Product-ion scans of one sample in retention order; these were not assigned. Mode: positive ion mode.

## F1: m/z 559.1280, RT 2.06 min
• [559.1302:100]
• [459.4298:4]
• [403.1645:4]
• [373.1596:3]
• [346.8883:5]
• [148.0489:9]

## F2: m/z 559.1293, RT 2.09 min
• [559.1287:100]
• [524.1823:3]
• [523.1667:3]
• [464.9067:3]
• [423.1735:4]
• [399.8383:3]
• [323.9790:3]
• [290.9541:3]
• [232.9132:5]
• [220.9159:4]
• [214.8980:4]
• [188.8984:4]
• [148.0523:9]

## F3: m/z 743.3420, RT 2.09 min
• [743.3433:100]
• [579.2600:2]
• [578.2581:8]
• [501.2185:3]
• [500.2136:9]
• [416.0261:2]
• [415.0266:5]
• [414.1804:6]
• [413.1748:18]
• [359.0176:9]
• [341.0016:4]
• [335.1253:8]
• [301.0479:3]
• [300.0500:4]
• [299.0472:10]
• [281.0358:2]
• [248.0894:2]
• [239.0775:3]
• [225.0253:3]
• [167.0342:4]
• [149.0179:2]
• [147.0404:2]

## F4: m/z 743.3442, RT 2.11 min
• [743.3447:100]
• [580.2582:2]
• [579.2718:1]
• [578.2620:8]
• [501.2194:4]
• [500.2120:10]
• [427.1983:1]
• [415.0316:2]
• [414.1781:4]
• [413.1756:15]
• [359.0217:5]
• [344.9661:2]
• [335.1312:7]
• [301.0461:2]
• [299.0496:9]
• [284.9979:2]
• [281.0385:4]
• [248.0939:3]
• [239.0795:6]
• [225.0248:1]
• [149.0188:4]
• [147.0439:2]

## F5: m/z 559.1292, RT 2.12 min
• [559.1300:100]
• [148.0490:6]
• [105.0025:4]

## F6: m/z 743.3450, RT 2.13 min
• [743.3436:100]
• [664.0355:1]
• [578.2606:6]
• [502.2192:2]
• [501.2164:4]
• [500.2096:12]
• [416.0312:1]
• [414.1818:5]
• [413.1756:20]
• [360.0195:2]
• [359.0263:4]
• [355.0573:1]
• [335.1260:7]
• [301.0489:3]
• [300.0501:4]
• [299.0484:7]
• [281.0364:6]
• [248.0901:4]
• [225.0233:2]
• [167.0320:3]
• [149.0202:5]
• [148.0421:1]

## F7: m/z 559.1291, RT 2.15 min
• [559.1288:100]
• [524.1813:6]
• [441.1814:5]
• [371.1696:4]
• [315.2075:4]
• [284.9435:4]
• [229.9779:6]
• [226.1067:5]
• [220.9146:4]
• [148.0510:18]
• [105.0431:5]

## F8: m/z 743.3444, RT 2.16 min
• [743.3443:100]
• [579.2643:2]
• [578.2552:8]
• [501.2205:2]
• [500.2146:9]
• [414.1837:5]
• [413.1779:16]
• [361.0234:2]
• [360.0184:2]
• [359.0185:2]
• [355.0588:2]
• [336.1346:2]
• [335.1264:10]
• [301.0486:2]
• [299.0483:7]
• [283.0300:2]
• [281.0375:4]
• [239.0785:3]
• [225.0216:2]
• [167.0308:2]
• [149.0184:6]
• [147.0384:2]

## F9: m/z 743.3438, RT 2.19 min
• [743.3454:100]
• [622.0215:1]
• [579.2628:3]
• [578.2630:5]
• [501.2216:4]
• [500.2126:15]
• [429.0848:2]
• [414.1789:6]
• [413.1803:15]
• [360.0255:2]
• [359.0217:6]
• [355.0611:2]
• [344.9641:2]
• [335.1288:8]
• [301.0490:2]
• [299.0481:6]
• [281.0335:2]
• [248.0875:3]
• [225.0281:2]
• [221.0700:2]
• [167.0332:2]
• [149.0212:2]

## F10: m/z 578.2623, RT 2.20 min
• [578.2598:100]
• [506.9685:1]
• [415.1795:2]
• [414.1802:11]
• [413.1786:29]
• [338.1283:2]
• [336.1324:5]
• [335.1251:30]
• [312.8687:1]
• [292.1211:1]
• [249.0892:2]
• [248.0893:10]
• [162.9498:1]

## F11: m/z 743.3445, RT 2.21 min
• [743.3428:100]
• [579.2601:3]
• [578.2609:9]
• [501.2157:5]
• [500.2126:12]
• [429.0880:2]
• [415.0274:2]
• [414.1765:3]
• [413.1756:20]
• [359.0215:5]
• [356.0544:1]
• [341.0091:2]
• [336.1285:1]
• [335.1273:8]
• [300.0521:2]
• [299.0480:5]
• [281.0379:3]
• [248.0899:2]
• [239.0800:1]
• [225.0237:1]
• [167.0350:1]
• [149.0173:2]

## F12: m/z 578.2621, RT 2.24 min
• [578.2611:100]
• [415.1813:1]
• [414.1773:8]
• [413.1764:30]
• [336.1303:5]
• [335.1272:17]
• [319.1352:1]
• [292.1160:1]
• [249.0931:3]
• [248.0903:9]
• [202.0652:1]

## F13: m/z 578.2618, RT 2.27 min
• [578.2612:100]
• [414.1842:8]
• [413.1772:29]
• [337.1393:2]
• [336.1305:6]
• [335.1261:21]
• [292.0811:1]
• [249.0903:3]
• [248.0891:11]

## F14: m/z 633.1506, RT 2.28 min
• [633.1508:100]
• [622.0306:9]
• [602.0144:7]
• [475.8417:5]

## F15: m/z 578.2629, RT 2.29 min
• [578.2616:100]
• [414.1827:12]
• [413.1748:28]
• [336.1311:5]
• [335.1268:23]
• [319.1263:2]
• [249.0894:2]
• [248.0863:11]

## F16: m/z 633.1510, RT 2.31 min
• [633.1504:100]
• [584.7109:4]
• [456.8619:4]
• [447.0117:4]
• [429.0269:4]
• [389.1757:4]
• [300.8993:4]

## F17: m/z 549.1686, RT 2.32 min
• [549.1672:100]
• [540.6616:14]
• [540.1653:13]
• [539.6661:13]
• [527.6592:17]
• [527.1505:12]
• [526.1628:18]
• [518.1554:12]
• [491.1363:13]
• [487.1518:13]
• [388.0253:18]
• [386.0291:24]
• [371.1336:21]
• [362.1253:18]
• [326.1152:31]
• [317.1091:10]
• [229.9830:58]
• [227.9841:74]
• [167.0605:12]
• [158.0571:11]
• [130.0572:13]
• [120.0508:14]

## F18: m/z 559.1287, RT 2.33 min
• [559.1292:100]
• [476.0987:5]
• [423.1829:5]
• [422.9843:6]
• [388.0373:4]
• [350.8850:5]
• [229.9830:15]
• [227.9876:15]
• [220.9234:5]
• [158.0578:6]

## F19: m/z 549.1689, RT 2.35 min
• [549.1683:100]
• [540.6680:12]
• [540.1589:14]
• [539.6611:12]
• [539.1592:17]
• [527.6521:10]
• [527.1553:21]
• [505.1546:9]
• [496.1378:9]
• [487.1592:14]
• [449.1328:8]
• [392.1288:10]
• [388.0284:15]
• [386.0346:32]
• [371.1344:20]
• [362.1282:20]
• [349.1169:8]
• [229.9814:37]
• [227.9837:36]
• [158.0572:9]
• [130.0598:10]
• [72.0452:9]

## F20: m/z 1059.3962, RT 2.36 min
• [1042.3817:23]
• [1041.3856:37]
• [1040.3928:19]
• [1039.3860:30]
• [884.3070:11]
• [583.1339:11]
• [501.0992:24]
• [500.0977:78]
• [499.1014:26]
• [498.0993:100]
• [426.1974:10]
• [425.1967:48]
• [407.1832:16]
• [326.1381:16]
• [268.1152:38]
• [259.1124:20]
• [244.0970:12]
• [243.0958:71]
• [229.9823:23]
• [227.9831:15]
• [215.0999:28]
• [158.0573:10]

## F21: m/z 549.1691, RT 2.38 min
• [549.1707:100]
• [540.6561:10]
• [540.1628:19]
• [539.6606:14]
• [539.1630:14]
• [527.6553:10]
• [527.1608:13]
• [526.1586:12]
• [487.1578:20]
• [449.1388:17]
• [388.0301:23]
• [387.0370:10]
• [386.0334:26]
• [371.1350:23]
• [339.1307:11]
• [297.1006:10]
• [266.0819:13]
• [230.9872:10]
• [229.9829:55]
• [227.9837:60]
• [158.0558:12]
• [130.0586:11]

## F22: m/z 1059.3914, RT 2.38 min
• [1042.3854:16]
• [1041.3817:35]
• [1040.3866:17]
• [1039.3894:25]
• [884.3067:14]
• [581.1338:13]
• [501.0991:25]
• [500.0968:100]
• [499.1016:34]
• [498.0984:94]
• [426.1985:12]
• [425.1953:54]
• [407.1846:16]
• [326.1373:13]
• [268.1158:24]
• [259.1135:27]
• [244.0994:12]
• [243.0968:85]
• [229.9828:16]
• [227.9854:15]
• [215.0976:42]
• [187.1016:16]

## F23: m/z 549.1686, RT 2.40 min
• [549.1697:100]
• [540.6682:10]
• [540.1586:20]
• [539.6723:9]
• [539.1612:13]
• [527.6566:16]
• [527.1534:9]
• [526.1582:19]
• [487.1540:12]
• [389.0344:10]
• [388.0308:28]
• [386.0308:40]
• [371.1307:19]
• [362.1252:23]
• [340.1159:12]
• [317.1025:10]
• [288.0963:13]
• [275.0913:11]
• [266.0858:10]
• [229.9835:56]
• [227.9851:49]
• [130.0576:13]

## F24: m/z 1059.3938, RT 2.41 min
• [1042.3883:14]
• [1041.3837:28]
• [1040.3838:20]
• [1039.3837:24]
• [884.3154:10]
• [882.3060:11]
• [581.1422:12]
• [501.1010:21]
• [500.0968:88]
• [499.1013:28]
• [498.0972:100]
• [426.1982:12]
• [425.1955:40]
• [326.1370:14]
• [268.1139:31]
• [259.1147:14]
• [244.0989:10]
• [243.0961:68]
• [229.9820:16]
• [227.9853:16]
• [215.1001:35]
• [120.0516:14]

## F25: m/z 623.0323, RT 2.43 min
• [623.0313:100]
• [558.0147:29]
• [541.0063:11]
• [540.0029:91]
• [477.9844:32]
• [475.9895:21]
• [457.9788:6]
• [455.9821:18]
• [415.9648:13]
• [413.9716:12]
• [393.9633:21]
• [373.9545:4]
• [353.9453:5]
• [351.9515:7]
• [331.9428:10]
• [329.9467:4]
• [289.9302:7]
• [269.9236:4]

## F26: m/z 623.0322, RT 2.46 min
• [623.0324:100]
• [558.0161:29]
• [541.0049:10]
• [540.0040:85]
• [478.9837:4]
• [477.9856:34]
• [475.9903:19]
• [457.9774:6]
• [455.9818:15]
• [415.9655:12]
• [413.9706:12]
• [393.9635:19]
• [351.9511:7]
• [331.9429:11]
• [290.9154:4]
• [289.9306:6]
• [269.9225:4]

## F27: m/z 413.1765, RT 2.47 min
• [413.1765:100]
• [411.1949:1]
• [397.1797:1]
• [395.1631:2]
• [349.2163:2]
• [339.1360:2]
• [336.8929:2]
• [274.8970:1]
• [270.9450:1]
• [249.0949:3]
• [248.0879:29]
• [130.9773:2]

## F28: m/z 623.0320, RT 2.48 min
• [623.0314:100]
• [558.0149:28]
• [541.0046:10]
• [540.0040:86]
• [478.9868:4]
• [477.9856:32]
• [475.9892:19]
• [457.9778:7]
• [455.9825:17]
• [415.9663:12]
• [413.9702:15]
• [393.9631:21]
• [351.9495:6]
• [333.9378:4]
• [331.9428:14]
• [289.9301:6]
• [125.9631:4]

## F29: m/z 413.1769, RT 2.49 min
• [413.1758:100]
• [395.1673:1]
• [331.2072:1]
• [292.0839:2]
• [250.0999:1]
• [249.0911:5]
• [248.0872:19]
• [188.9409:1]
• [170.9340:1]
• [170.0341:1]
• [136.9470:1]
• [130.9739:2]

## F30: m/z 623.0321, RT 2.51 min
• [623.0322:100]
• [558.0153:35]
• [541.0053:11]
• [540.0043:96]
• [477.9846:37]
• [475.9897:22]
• [457.9785:6]
• [455.9816:17]
• [415.9645:13]
• [413.9701:13]
• [393.9639:21]
• [353.9489:4]
• [351.9489:8]
• [331.9436:11]
• [290.9152:5]
• [289.9302:6]
• [269.9227:4]

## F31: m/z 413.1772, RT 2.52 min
• [413.1758:100]
• [411.0909:2]
• [250.9522:2]
• [249.0907:5]
• [248.0880:45]
• [242.9355:2]
• [214.8961:3]
• [170.9426:2]
• [148.9871:4]
• [130.9723:2]
• [112.9615:2]

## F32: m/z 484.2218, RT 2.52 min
• [484.2223:100]
• [477.1732:11]
• [475.7188:8]
• [475.2140:15]
• [462.2094:12]
• [453.2010:8]
• [426.1823:8]
• [425.6796:12]
• [421.1319:8]
• [403.6689:5]
• [346.1401:12]
• [323.1368:13]
• [301.1265:6]
• [289.1034:11]
• [280.0981:6]
• [275.1364:9]
• [274.1284:56]
• [267.0890:7]
• [230.1388:5]
• [151.0694:6]
• [150.0664:92]
• [142.0601:5]

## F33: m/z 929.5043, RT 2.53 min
• [912.4963:13]
• [911.4930:22]
• [770.4107:7]
• [703.3681:7]
• [469.2393:9]
• [409.2007:14]
• [391.1904:6]
• [387.2035:27]
• [386.1995:100]
• [295.1546:8]
• [268.1141:10]
• [210.1127:5]
• [209.1092:38]
• [181.1115:19]
• [150.0658:17]

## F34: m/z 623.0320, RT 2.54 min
• [623.0314:100]
• [558.0149:31]
• [541.0062:9]
• [540.0038:92]
• [477.9841:34]
• [475.9893:19]
• [457.9782:5]
• [455.9823:17]
• [415.9661:12]
• [413.9705:13]
• [393.9630:22]
• [353.9457:4]
• [351.9505:7]
• [331.9428:10]
• [329.9473:4]
• [290.9143:4]
• [289.9300:6]

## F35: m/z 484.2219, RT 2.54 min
• [484.2230:100]
• [477.1726:11]
• [475.7153:8]
• [475.2166:13]
• [462.7071:7]
• [462.2054:9]
• [435.1839:5]
• [434.6859:6]
• [425.6796:9]
• [421.1319:9]
• [420.1495:7]
• [346.1430:14]
• [338.0964:7]
• [323.1386:17]
• [314.1250:6]
• [289.1028:7]
• [280.0982:8]
• [275.1338:11]
• [274.1302:45]
• [267.0936:9]
• [151.0691:16]
• [150.0660:73]

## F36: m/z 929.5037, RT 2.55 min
• [912.4958:12]
• [911.4922:24]
• [770.4118:6]
• [703.3657:6]
• [503.2810:5]
• [469.2419:10]
• [409.2020:13]
• [387.2028:28]
• [386.1996:100]
• [295.1525:8]
• [292.1531:5]
• [274.1289:4]
• [268.1154:9]
• [210.1125:6]
• [209.1092:42]
• [181.1118:19]
• [153.1144:4]
• [150.0663:19]

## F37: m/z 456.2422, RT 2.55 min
• [409.2000:12]
• [391.1877:20]
• [353.7019:17]
• [340.2020:12]
• [339.7023:13]
• [326.1583:7]
• [295.1511:7]
• [292.1529:9]
• [274.1288:9]
• [268.1158:37]
• [264.1574:20]
• [250.1048:9]
• [243.1167:14]
• [224.0857:18]
• [209.1102:10]
• [181.1106:27]
• [167.0599:12]
• [151.0686:10]
• [150.0658:100]
• [142.0597:30]
• [136.0852:76]
• [114.0618:21]

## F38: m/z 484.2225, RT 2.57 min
• [484.2215:100]
• [477.1680:13]
• [475.7177:9]
• [475.2153:26]
• [462.7070:7]
• [462.2067:12]
• [434.6848:13]
• [425.6843:12]
• [421.1326:16]
• [403.1182:10]
• [356.1034:7]
• [346.1428:13]
• [337.1384:8]
• [323.1414:12]
• [314.1308:6]
• [280.0986:8]
• [275.1375:9]
• [274.1306:64]
• [267.0919:8]
• [230.1382:7]
• [151.0695:13]
• [150.0660:89]

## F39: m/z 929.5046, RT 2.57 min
• [912.4944:12]
• [911.4957:20]
• [770.4057:5]
• [703.3643:4]
• [469.2393:10]
• [410.2047:4]
• [409.2003:15]
• [391.1927:4]
• [387.2036:23]
• [386.1992:100]
• [295.1510:8]
• [292.1525:7]
• [274.1260:4]
• [268.1141:7]
• [210.1126:6]
• [209.1090:49]
• [181.1116:16]
• [153.1143:5]
• [150.0657:22]

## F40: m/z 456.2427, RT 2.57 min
• [409.2024:24]
• [391.1885:21]
• [386.2044:13]
• [353.7005:23]
• [340.2028:13]
• [339.7021:21]
• [326.1589:12]
• [295.1512:18]
• [292.1521:16]
• [268.1174:50]
• [264.1567:16]
• [243.1172:20]
• [224.0862:20]
• [209.1104:16]
• [181.1132:20]
• [167.0588:22]
• [153.1144:13]
• [150.0659:100]
• [142.0606:24]
• [136.0846:99]
• [130.9737:10]
• [114.0616:41]

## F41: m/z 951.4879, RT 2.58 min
• [951.4841:100]
• [934.4752:2]
• [933.4915:2]
• [907.4643:2]
• [485.2397:2]
• [484.2258:2]
• [462.8107:1]
• [397.0653:1]
• [335.1087:1]
• [100.9694:1]

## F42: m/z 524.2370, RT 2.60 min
• [524.2354:100]
• [517.2117:6]
• [515.7278:7]
• [515.2361:12]
• [502.7248:4]
• [502.2198:5]
• [493.7278:4]
• [479.1930:6]
• [465.7003:9]
• [443.6812:8]
• [434.6736:5]
• [422.1630:6]
• [386.1642:6]
• [363.1530:8]
• [355.1384:4]
• [354.1442:3]
• [341.1411:6]
• [312.1304:4]
• [309.1220:5]
• [308.1178:29]
• [151.0718:5]
• [150.0661:44]

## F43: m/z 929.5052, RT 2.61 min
• [912.4879:15]
• [911.4964:21]
• [770.4149:5]
• [703.3643:7]
• [504.2867:6]
• [469.2416:15]
• [409.1990:16]
• [391.1949:5]
• [388.2020:5]
• [387.2073:14]
• [386.1981:100]
• [309.0934:8]
• [308.0930:7]
• [307.0962:21]
• [295.1504:7]
• [268.1125:12]
• [264.1522:9]
• [209.1091:48]
• [182.1181:5]
• [181.1129:18]
• [153.1131:9]
• [150.0665:12]

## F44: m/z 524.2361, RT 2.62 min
• [524.2369:100]
• [517.2085:8]
• [515.2298:13]
• [514.2196:9]
• [506.2244:6]
• [503.7272:7]
• [502.2172:17]
• [493.2149:6]
• [487.1595:7]
• [484.2126:9]
• [479.1881:9]
• [465.1812:6]
• [464.6896:10]
• [456.6881:6]
• [444.1763:7]
• [443.6783:10]
• [385.1485:11]
• [312.1251:7]
• [309.1206:11]
• [308.1143:47]
• [151.0724:8]
• [150.0659:77]

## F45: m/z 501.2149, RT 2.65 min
• [501.2144:100]
• [492.7099:12]
• [492.2097:15]
• [479.7014:6]
• [479.1998:10]
• [477.1735:10]
• [470.1960:6]
• [443.1742:6]
• [442.6737:12]
• [433.6641:6]
• [421.1346:8]
• [420.6611:7]
• [363.1378:6]
• [356.1040:6]
• [354.1298:7]
• [340.1314:13]
• [318.1161:6]
• [309.1177:17]
• [308.1166:38]
• [267.0916:6]
• [258.0852:8]
• [150.0662:97]

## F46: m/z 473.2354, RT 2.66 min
• [409.2037:11]
• [392.1925:9]
• [391.1897:15]
• [370.6950:9]
• [361.6887:10]
• [356.6960:15]
• [298.1415:10]
• [295.1514:19]
• [269.1180:7]
• [268.1140:53]
• [250.1013:8]
• [243.0977:11]
• [224.0844:15]
• [215.0998:22]
• [187.1025:10]
• [171.0761:9]
• [170.0736:69]
• [167.0588:20]
• [151.0706:9]
• [150.0661:100]
• [142.0601:35]
• [114.0624:15]

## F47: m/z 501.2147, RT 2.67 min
• [501.2136:100]
• [492.7114:14]
• [492.2090:22]
• [479.7009:8]
• [479.1996:10]
• [477.1734:9]
• [470.1943:7]
• [451.6796:6]
• [443.1756:8]
• [442.6743:13]
• [421.1329:11]
• [420.6605:8]
• [363.1357:7]
• [354.1306:9]
• [340.1316:12]
• [318.1171:8]
• [309.1183:15]
• [308.1159:49]
• [280.0987:6]
• [267.0934:6]
• [151.0696:10]
• [150.0662:99]

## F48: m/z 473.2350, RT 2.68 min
• [409.2014:11]
• [391.1905:13]
• [370.6921:10]
• [356.6941:9]
• [298.1442:17]
• [295.1526:21]
• [269.1168:8]
• [268.1148:40]
• [250.1041:11]
• [243.0964:14]
• [224.0842:16]
• [215.0991:22]
• [187.1021:7]
• [179.0606:8]
• [171.0773:9]
• [170.0733:60]
• [167.0587:15]
• [151.0698:9]
• [150.0659:100]
• [142.0602:34]
• [120.0519:12]
• [114.0615:26]

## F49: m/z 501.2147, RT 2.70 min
• [501.2141:100]
• [492.7102:13]
• [492.2089:19]
• [479.7013:9]
• [479.2017:13]
• [477.1729:10]
• [470.1951:6]
• [451.6794:7]
• [443.1739:8]
• [442.6735:16]
• [433.6691:6]
• [421.1353:9]
• [363.1358:8]
• [354.1284:8]
• [340.1317:13]
• [309.1195:13]
• [308.1158:50]
• [289.1031:6]
• [280.0980:8]
• [267.0928:7]
• [151.0693:10]
• [150.0661:95]

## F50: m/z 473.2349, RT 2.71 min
• [409.1982:14]
• [391.1891:14]
• [370.6922:10]
• [361.6857:10]
• [356.6957:8]
• [298.1422:17]
• [295.1517:17]
• [268.1141:47]
• [250.1022:10]
• [243.0970:15]
• [224.0838:17]
• [215.0999:19]
• [187.1011:10]
• [171.0764:10]
• [170.0732:68]
• [167.0583:14]
• [158.0735:8]
• [151.0690:12]
• [150.0662:100]
• [142.0596:33]
• [120.0511:9]
• [114.0622:23]

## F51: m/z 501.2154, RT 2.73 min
• [501.2137:93]
• [499.2473:11]
• [492.7099:11]
• [492.2092:12]
• [479.2010:15]
• [477.1707:9]
• [470.2043:10]
• [443.1740:7]
• [442.6716:15]
• [421.1339:11]
• [420.6610:9]
• [403.1220:7]
• [363.1353:8]
• [340.1307:12]
• [338.0895:7]
• [318.1186:10]
• [309.1166:13]
• [308.1157:43]
• [280.1013:9]
• [274.1338:7]
• [151.0680:12]
• [150.0663:100]

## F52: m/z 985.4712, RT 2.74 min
• [985.4717:100]
• [983.5372:4]
• [982.5371:9]
• [981.5357:10]
• [968.4493:2]
• [967.4660:3]
• [942.4478:2]
• [941.4506:4]
• [872.4646:2]
• [872.4213:1]
• [868.3779:1]
• [856.5615:1]
• [729.3460:1]
• [503.2478:2]
• [501.7295:2]
• [501.2149:3]
• [435.2336:2]
• [417.2119:1]
• [409.2009:2]
• [226.9336:1]
• [167.0619:1]
• [140.0799:2]

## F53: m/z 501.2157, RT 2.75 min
• [501.2155:87]
• [499.2455:22]
• [492.7083:8]
• [492.2095:15]
• [479.7015:8]
• [479.1950:11]
• [443.1732:11]
• [442.6727:8]
• [434.1705:8]
• [421.1324:21]
• [354.1238:10]
• [340.1308:12]
• [338.0903:11]
• [337.1039:8]
• [332.1145:9]
• [331.1249:11]
• [309.1153:14]
• [308.1176:40]
• [280.1043:8]
• [274.1324:14]
• [150.0667:100]
• [142.0587:11]

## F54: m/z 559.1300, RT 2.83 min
• [559.1279:100]
• [443.0851:4]
• [441.1173:4]
• [422.8915:3]
• [303.8878:3]
• [229.9807:4]
• [220.9183:7]
• [150.0662:13]

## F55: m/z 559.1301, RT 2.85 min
• [559.1305:100]
• [485.9563:4]
• [420.1683:4]
• [391.2011:3]
• [310.9346:3]
• [229.9921:3]
• [185.0722:3]
• [162.9555:4]
• [150.0654:5]

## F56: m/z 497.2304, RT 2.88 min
• [497.2318:100]
• [489.2188:6]
• [488.7251:11]
• [488.2267:6]
• [475.7194:7]
• [475.2177:17]
• [447.6920:7]
• [439.1969:5]
• [438.6894:13]
• [429.1424:5]
• [359.1503:16]
• [350.1455:8]
• [336.1464:10]
• [314.1318:9]
• [302.1139:6]
• [280.1044:9]
• [274.1281:34]
• [271.0955:5]
• [168.0821:5]
• [151.0711:9]
• [150.0660:68]
• [140.0813:10]

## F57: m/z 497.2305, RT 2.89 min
• [497.2300:100]
• [488.7223:7]
• [488.2242:17]
• [475.7157:12]
• [475.2184:8]
• [447.6942:6]
• [447.1758:5]
• [438.6920:16]
• [429.6858:7]
• [359.6525:8]
• [359.1512:11]
• [336.1465:16]
• [327.1407:6]
• [314.1313:7]
• [293.1083:5]
• [280.1029:8]
• [275.1316:8]
• [274.1296:47]
• [168.0765:7]
• [151.0719:7]
• [150.0657:68]
• [140.0825:11]

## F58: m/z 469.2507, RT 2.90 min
• [435.2225:13]
• [417.2075:23]
• [386.1997:11]
• [366.7068:19]
• [357.7026:18]
• [352.7086:11]
• [334.1672:11]
• [324.1817:11]
• [295.1548:16]
• [269.1335:30]
• [268.1121:41]
• [224.0837:17]
• [209.1068:10]
• [186.1282:12]
• [181.1129:12]
• [179.0619:10]
• [169.0815:13]
• [168.0788:67]
• [150.0663:87]
• [140.0812:100]
• [136.0860:51]
• [70.0284:19]

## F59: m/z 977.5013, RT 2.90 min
• [977.5023:100]
• [960.4876:1]
• [959.4891:3]
• [935.4902:1]
• [934.4860:1]
• [933.4639:1]
• [860.4125:1]
• [709.3516:1]
• [644.0120:1]
• [544.7480:1]
• [525.2571:1]
• [498.2305:1]
• [497.7299:2]
• [497.2338:2]
• [435.2209:1]
• [359.2090:1]
• [357.1944:1]
• [357.1576:1]
• [354.0510:2]
• [353.0457:9]
• [351.0542:1]
• [326.1609:1]

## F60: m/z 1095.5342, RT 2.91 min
• [1017.5751:11]
• [1016.5837:40]
• [1015.5773:49]
• [987.5831:10]
• [800.4605:18]
• [699.4116:20]
• [681.4074:10]
• [514.2921:21]
• [513.2890:81]
• [503.2851:15]
• [499.2859:15]
• [401.2066:13]
• [400.2012:48]
• [388.2066:9]
• [387.2003:31]
• [386.1987:100]
• [383.1915:18]
• [382.1885:78]
• [295.1518:10]
• [209.1103:17]
• [181.1107:12]
• [150.0672:11]

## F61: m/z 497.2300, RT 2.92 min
• [497.2299:100]
• [488.7230:13]
• [488.2263:13]
• [475.7168:10]
• [475.2133:9]
• [447.1524:8]
• [438.6884:13]
• [430.1886:6]
• [429.1344:7]
• [359.6522:7]
• [359.1523:17]
• [350.1468:10]
• [336.1467:11]
• [302.1134:7]
• [293.1111:7]
• [280.1028:13]
• [275.1357:7]
• [274.1297:55]
• [168.0789:8]
• [151.0651:6]
• [150.0664:69]
• [140.0818:26]

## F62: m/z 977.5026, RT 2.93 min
• [977.5001:100]
• [959.4950:2]
• [933.4767:2]
• [644.0095:4]
• [497.2435:3]
• [420.1897:4]
• [409.2068:3]
• [357.1887:2]
• [355.1754:3]
• [354.0487:7]
• [353.0468:24]
• [150.0653:5]

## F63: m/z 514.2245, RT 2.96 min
• [514.2216:100]
• [505.7198:10]
• [505.2187:18]
• [503.1839:6]
• [492.7096:6]
• [492.2136:5]
• [465.1875:6]
• [456.1809:8]
• [455.6803:14]
• [447.1790:5]
• [433.6700:6]
• [376.1411:6]
• [367.1388:7]
• [353.1403:10]
• [331.1244:8]
• [309.1195:8]
• [308.1161:31]
• [302.1149:5]
• [168.0790:9]
• [151.0685:9]
• [150.0659:60]
• [140.0805:5]

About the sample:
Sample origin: Rivulariaceae (cyanobacteria)
MS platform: maXis
Preparation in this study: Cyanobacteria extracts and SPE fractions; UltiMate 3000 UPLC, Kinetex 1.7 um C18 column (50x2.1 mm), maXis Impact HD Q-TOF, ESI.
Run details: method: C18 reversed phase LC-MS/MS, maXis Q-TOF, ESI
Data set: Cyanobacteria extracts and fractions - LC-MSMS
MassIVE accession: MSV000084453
